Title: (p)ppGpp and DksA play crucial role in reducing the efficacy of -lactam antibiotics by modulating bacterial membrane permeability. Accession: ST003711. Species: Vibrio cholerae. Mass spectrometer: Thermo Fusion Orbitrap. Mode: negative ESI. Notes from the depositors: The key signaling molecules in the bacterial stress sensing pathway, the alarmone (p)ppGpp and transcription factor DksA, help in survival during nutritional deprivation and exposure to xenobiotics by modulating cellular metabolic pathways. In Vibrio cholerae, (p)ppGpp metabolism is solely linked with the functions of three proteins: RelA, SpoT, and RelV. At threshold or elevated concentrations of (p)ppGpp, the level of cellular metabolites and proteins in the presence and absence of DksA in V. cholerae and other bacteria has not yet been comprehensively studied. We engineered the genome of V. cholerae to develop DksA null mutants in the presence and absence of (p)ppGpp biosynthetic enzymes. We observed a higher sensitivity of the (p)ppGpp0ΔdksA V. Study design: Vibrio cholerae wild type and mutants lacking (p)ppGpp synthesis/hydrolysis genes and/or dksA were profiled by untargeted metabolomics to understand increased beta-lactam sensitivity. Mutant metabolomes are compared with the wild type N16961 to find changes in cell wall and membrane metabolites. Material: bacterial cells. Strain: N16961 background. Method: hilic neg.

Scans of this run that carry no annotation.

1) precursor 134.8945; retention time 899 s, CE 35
{"productMz": [59.0135, 99.9253, 134.8943],
 "abundance": [100, 42, 88]}

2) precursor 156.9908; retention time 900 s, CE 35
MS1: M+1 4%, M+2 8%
{"productMz": [59.0135],
 "abundance": [100]}

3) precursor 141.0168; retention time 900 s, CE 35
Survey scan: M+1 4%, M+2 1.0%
{"productMz": [59.0135],
 "abundance": [100]}

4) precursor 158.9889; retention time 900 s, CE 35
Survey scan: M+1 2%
{"productMz": [59.0135, 60.0168, 61.0176, 69.9691, 87.0692, 93.1247],
 "abundance": [100, 3, 6, 2, 1, 2]}

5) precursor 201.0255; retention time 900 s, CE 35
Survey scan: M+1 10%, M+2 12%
{"productMz": [55.3282, 59.0135, 62.9963, 78.9720, 88.3606, 88.3950, 163.4012],
 "abundance": [10, 100, 12, 12, 10, 10, 10]}

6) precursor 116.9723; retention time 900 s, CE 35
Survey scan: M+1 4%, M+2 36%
{"productMz": [59.0134, 65.9828, 65.9887, 73.0291, 75.0082, 75.9759, 83.0465],
 "abundance": [100, 35, 32, 28, 30, 29, 31]}

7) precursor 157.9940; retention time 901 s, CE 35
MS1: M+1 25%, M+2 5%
{"productMz": [55.8566, 57.1860, 58.7188, 59.0135, 60.0169, 63.1998, 92.6201, 104.2136, 115.6498],
 "abundance": [2, 2, 2, 100, 31, 2, 2, 2, 2]}

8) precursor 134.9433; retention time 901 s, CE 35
{"productMz": [55.6406, 59.0134, 61.1656, 72.9475, 79.3726],
 "abundance": [51, 100, 50, 57, 46]}

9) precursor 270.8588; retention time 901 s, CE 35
{"productMz": [54.0670, 59.0134, 88.0691, 88.8966, 183.8850, 191.0012, 269.0812],
 "abundance": [67, 93, 100, 81, 76, 68, 76]}

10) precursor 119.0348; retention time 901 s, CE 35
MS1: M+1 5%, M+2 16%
{"productMz": [59.0135],
 "abundance": [100]}

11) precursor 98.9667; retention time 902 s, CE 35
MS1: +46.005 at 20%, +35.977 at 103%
{"productMz": [52.6674, 54.7878, 60.9926],
 "abundance": [25, 22, 100]}

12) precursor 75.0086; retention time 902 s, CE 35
{"productMz": [53.0061, 71.8550, 72.9570, 75.0082],
 "abundance": [32, 34, 33, 100]}

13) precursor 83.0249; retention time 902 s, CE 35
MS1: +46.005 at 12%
{"productMz": [51.8704, 57.1842, 65.6742, 73.9311, 83.0246],
 "abundance": [62, 52, 54, 55, 100]}

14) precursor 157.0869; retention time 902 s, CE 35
{"productMz": [59.0135],
 "abundance": [100]}

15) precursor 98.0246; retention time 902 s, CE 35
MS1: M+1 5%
{"productMz": [55.9155, 66.9076, 89.9014, 98.0244],
 "abundance": [78, 73, 65, 100]}

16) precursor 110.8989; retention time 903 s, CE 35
{"productMz": [57.7459, 62.0452, 65.2322, 83.8697, 86.4784, 87.7612, 93.2982],
 "abundance": [80, 96, 100, 78, 87, 95, 90]}

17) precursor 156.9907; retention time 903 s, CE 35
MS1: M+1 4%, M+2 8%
{"productMz": [59.0135],
 "abundance": [100]}

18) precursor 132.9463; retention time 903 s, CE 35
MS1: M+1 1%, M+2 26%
{"productMz": [59.0135, 80.9417, 89.1189, 115.0031],
 "abundance": [100, 14, 15, 25]}

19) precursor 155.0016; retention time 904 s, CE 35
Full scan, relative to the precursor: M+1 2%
{"productMz": [59.0135, 76.9695],
 "abundance": [100, 2]}

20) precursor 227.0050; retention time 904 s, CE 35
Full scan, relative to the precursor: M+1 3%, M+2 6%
{"productMz": [58.0845, 59.0135, 148.9729, 166.9831],
 "abundance": [5, 100, 10, 19]}

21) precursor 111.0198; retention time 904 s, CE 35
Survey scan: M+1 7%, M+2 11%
{"productMz": [51.4836, 54.5739, 61.9995, 69.3446, 89.4631, 90.6806, 93.1769, 93.1938, 99.8776, 111.0198],
 "abundance": [42, 40, 38, 46, 53, 48, 50, 50, 41, 100]}

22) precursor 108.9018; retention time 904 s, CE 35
{"productMz": [56.9415, 67.0298, 69.0249, 75.0193, 96.9163, 97.1291, 102.0448],
 "abundance": [77, 100, 82, 83, 89, 89, 96]}

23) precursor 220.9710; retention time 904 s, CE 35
{"productMz": [59.0134, 61.9695, 66.0471, 79.0667, 166.9830, 167.9948],
 "abundance": [100, 40, 36, 35, 45, 36]}

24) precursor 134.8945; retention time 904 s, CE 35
{"productMz": [59.0135, 65.0142, 68.9183, 92.8826, 99.9256, 107.0358, 107.9208, 134.8941],
 "abundance": [69, 25, 26, 31, 31, 53, 25, 100]}

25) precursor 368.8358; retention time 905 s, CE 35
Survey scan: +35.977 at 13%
{"productMz": [55.0470, 68.9920, 80.9979, 84.0820, 98.1122, 132.9458, 149.9933, 149.9996, 151.8241, 161.2119, 212.7935, 284.6977, 342.1567],
 "abundance": [55, 56, 61, 73, 56, 100, 94, 96, 68, 64, 74, 66, 90]}

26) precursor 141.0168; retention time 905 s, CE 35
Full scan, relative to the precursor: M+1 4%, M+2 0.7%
{"productMz": [59.0135, 78.9183],
 "abundance": [100, 2]}

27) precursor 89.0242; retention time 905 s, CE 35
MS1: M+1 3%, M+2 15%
{"productMz": [51.4165, 52.6548, 57.2671, 68.8765, 89.0240],
 "abundance": [61, 63, 63, 51, 100]}

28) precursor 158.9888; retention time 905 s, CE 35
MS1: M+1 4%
{"productMz": [56.9410, 59.0135, 60.0167, 61.0176, 157.0978],
 "abundance": [2, 100, 3, 5, 2]}

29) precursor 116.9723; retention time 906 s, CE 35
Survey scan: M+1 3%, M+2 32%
{"productMz": [59.0134, 75.0082, 84.7975, 87.1643, 87.4516, 91.2594, 95.4705, 99.9252],
 "abundance": [100, 25, 25, 21, 23, 26, 27, 37]}

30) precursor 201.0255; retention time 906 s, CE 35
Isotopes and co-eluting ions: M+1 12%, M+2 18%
{"productMz": [59.0135, 92.9472, 95.0447, 138.8830, 196.1094],
 "abundance": [100, 11, 12, 12, 10]}

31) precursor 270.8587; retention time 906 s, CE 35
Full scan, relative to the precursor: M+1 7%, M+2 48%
{"productMz": [52.9595, 59.0133, 62.1134, 65.4369, 72.4614, 78.7728, 79.1877, 79.7368, 82.1512, 82.3885, 84.4448, 85.7681, 109.1618, 173.5430, 175.0202, 176.2409, 189.3319, 219.4464, 233.7097],
 "abundance": [42, 54, 45, 38, 37, 40, 39, 47, 46, 41, 41, 44, 41, 100, 42, 48, 42, 42, 45]}

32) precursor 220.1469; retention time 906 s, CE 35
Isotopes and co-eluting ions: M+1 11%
{"productMz": [54.2583, 54.3836, 54.4657, 55.6796, 59.0134, 62.1978, 81.4832, 143.3860, 168.2252, 194.4193, 197.2809, 205.1229, 206.5394, 220.1465],
 "abundance": [21, 29, 23, 25, 30, 25, 23, 28, 24, 25, 26, 51, 26, 100]}

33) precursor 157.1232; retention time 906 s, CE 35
{"productMz": [59.0135],
 "abundance": [100]}

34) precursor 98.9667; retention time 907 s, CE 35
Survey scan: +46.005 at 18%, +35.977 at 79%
{"productMz": [52.7827, 59.0134, 59.5998, 60.9926, 67.7661, 84.7862],
 "abundance": [23, 51, 22, 100, 22, 24]}

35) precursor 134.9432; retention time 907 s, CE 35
{"productMz": [52.9641, 56.9244, 57.9597, 59.0133, 70.9816, 80.0855, 88.0196, 106.0031],
 "abundance": [40, 39, 52, 100, 40, 42, 38, 50]}

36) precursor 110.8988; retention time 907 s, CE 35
{"productMz": [53.0204, 59.0401, 81.0269, 81.9885],
 "abundance": [90, 100, 87, 97]}

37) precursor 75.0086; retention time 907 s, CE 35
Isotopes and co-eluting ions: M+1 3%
{"productMz": [52.8446, 54.5143, 60.0710, 60.7507, 60.7732, 63.1478, 73.3353, 75.0082],
 "abundance": [36, 39, 36, 35, 35, 35, 39, 100]}

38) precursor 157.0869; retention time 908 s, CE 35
{"productMz": [59.0135],
 "abundance": [100]}

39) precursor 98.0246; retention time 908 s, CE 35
{"productMz": [51.2688, 53.3759, 62.2011, 63.0817, 75.1326, 75.9753, 93.3055, 94.4740],
 "abundance": [84, 78, 88, 75, 100, 85, 91, 77]}

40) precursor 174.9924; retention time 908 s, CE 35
{"productMz": [51.3301, 59.0135, 73.3359, 96.3382, 97.8722, 104.4266, 120.3836, 154.5741],
 "abundance": [15, 100, 14, 16, 16, 16, 18, 18]}
